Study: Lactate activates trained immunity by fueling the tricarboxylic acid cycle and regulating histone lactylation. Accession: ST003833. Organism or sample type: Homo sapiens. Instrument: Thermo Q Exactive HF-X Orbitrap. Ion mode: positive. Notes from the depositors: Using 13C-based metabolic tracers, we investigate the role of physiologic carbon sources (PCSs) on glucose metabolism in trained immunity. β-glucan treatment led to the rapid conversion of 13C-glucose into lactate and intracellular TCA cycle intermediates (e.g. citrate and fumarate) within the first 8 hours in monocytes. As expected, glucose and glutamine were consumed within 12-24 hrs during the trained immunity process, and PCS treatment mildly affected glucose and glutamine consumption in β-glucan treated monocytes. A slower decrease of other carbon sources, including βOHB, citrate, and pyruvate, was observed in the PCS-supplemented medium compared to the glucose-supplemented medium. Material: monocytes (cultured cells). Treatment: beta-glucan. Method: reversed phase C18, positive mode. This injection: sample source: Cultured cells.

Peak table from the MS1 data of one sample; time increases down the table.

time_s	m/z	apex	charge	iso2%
32	114.9715	3.8e5	-	-
32	97.9687	3.6e5	-	-
32	140.9617	3.5e5	-	-
32	79.0178	1.6e5	-	-
32	102.9702	1.3e5	-	-
32	90.5258	1.0e5	-	-
32	147.1684	5.7e4	-	-
32	88.9525	5.6e4	-	-
32	88.0232	4.9e4	-	-
32	144.9920	4.6e4	-	-
32	86.9922	2.6e4	-	-
32	88.0773	2.4e4	-	-
32	112.9667	1.7e4	-	-
33	146.0298	1.8e5	-	-
33	153.0330	1.1e5	-	-
33	149.9528	9.3e4	-	-
33	116.9850	6.4e4	-	-
33	70.0126	5.0e4	-	-
33	153.9486	3.0e4	-	-
33	85.9630	3.0e4	-	-
33	129.9790	2.7e4	-	-
33	88.5151	2.4e4	-	-
33	95.0603	2.3e4	-	-
33	95.9734	2.0e4	-	-
33	131.0814	1.8e4	-	-
33	124.0869	6.8e3	-	-
35	110.0576	3.3e5	1	-
35	133.0971	2.6e5	-	-
35	129.1021	1.5e5	-	-
35	140.0682	1.2e5	-	-
35	155.0794	5.5e4	-	-
35	109.0760	4.4e4	-	-
36	83.0215	1.0e5	-	-
36	151.9502	7.4e4	-	-
38	110.0712	4.4e5	-	-
38	122.0811	2.9e5	-	-
38	133.0594	1.4e5	-	-
39	85.0477	4.0e5	-	-
39	132.0535	3.7e5	-	-
39	87.0553	2.2e5	-	-
39	147.0441	2.0e5	-	-
39	92.0591	1.8e5	-	-
39	113.0708	1.5e5	-	-
39	91.0520	1.3e5	-	-
39	115.0865	9.5e4	-	-
39	142.0478	9.4e4	-	-
40	129.0657	2.8e5	-	-
40	143.9879	1.7e5	-	-
40	81.0335	1.5e5	-	-
40	142.9481	1.2e5	-	-
40	131.0340	1.1e5	-	-
41	85.0283	3.8e5	-	-
41	87.0789	3.7e5	-	-
41	131.6594	3.3e5	-	-
41	132.0949	3.3e5	-	-
41	131.6605	2.7e5	-	-
41	147.1208	2.0e5	-	-
41	127.0189	1.9e5	-	-
41	147.0844	1.7e5	-	-
41	152.0219	1.3e5	-	-
41	112.8957	9.1e4	-	-
41	117.0673	8.4e4	-	-
43	127.0212	3.6e5	-	-
43	144.1018	3.5e5	-	-
43	115.0502	3.2e5	-	-
43	148.0967	3.2e5	-	-
43	74.0964	2.5e5	-	-
43	75.0440	2.1e5	-	-
43	152.5484	2.0e5	-	-
43	136.9383	1.8e5	-	-
43	93.0117	1.5e5	-	-
43	130.0975	9.3e4	-	-
43	117.0546	9.2e4	-	-
43	101.0597	8.4e4	-	-
43	83.0491	6.4e4	-	-
43	100.0392	6.1e4	-	-
44	127.0389	3.4e5	-	-
44	112.9998	3.4e5	-	-
44	73.0841	3.4e5	-	-
44	100.9884	3.4e5	-	-
44	97.0284	2.8e5	-	-
44	103.0389	2.3e5	-	-
44	109.0284	2.1e5	-	-
44	137.0490	2.0e5	-	-
44	118.0835	1.6e5	-	-
44	153.0373	1.5e5	-	-
44	120.0904	9.8e4	-	-
44	137.0362	9.2e4	-	-
44	80.9735	5.4e4	-	-
44	108.9888	5.3e4	-	-
44	116.9947	5.2e4	-	-
45	127.0154	3.1e5	-	-
45	136.9401	2.0e5	-	-
45	158.9219	1.6e5	-	-
45	123.0440	1.3e5	-	-
45	151.0106	1.1e5	-	-
45	119.0491	1.0e5	-	-
45	110.0348	6.7e4	-	-
45	96.9217	5.9e4	-	-
45	87.0804	4.9e4	-	-
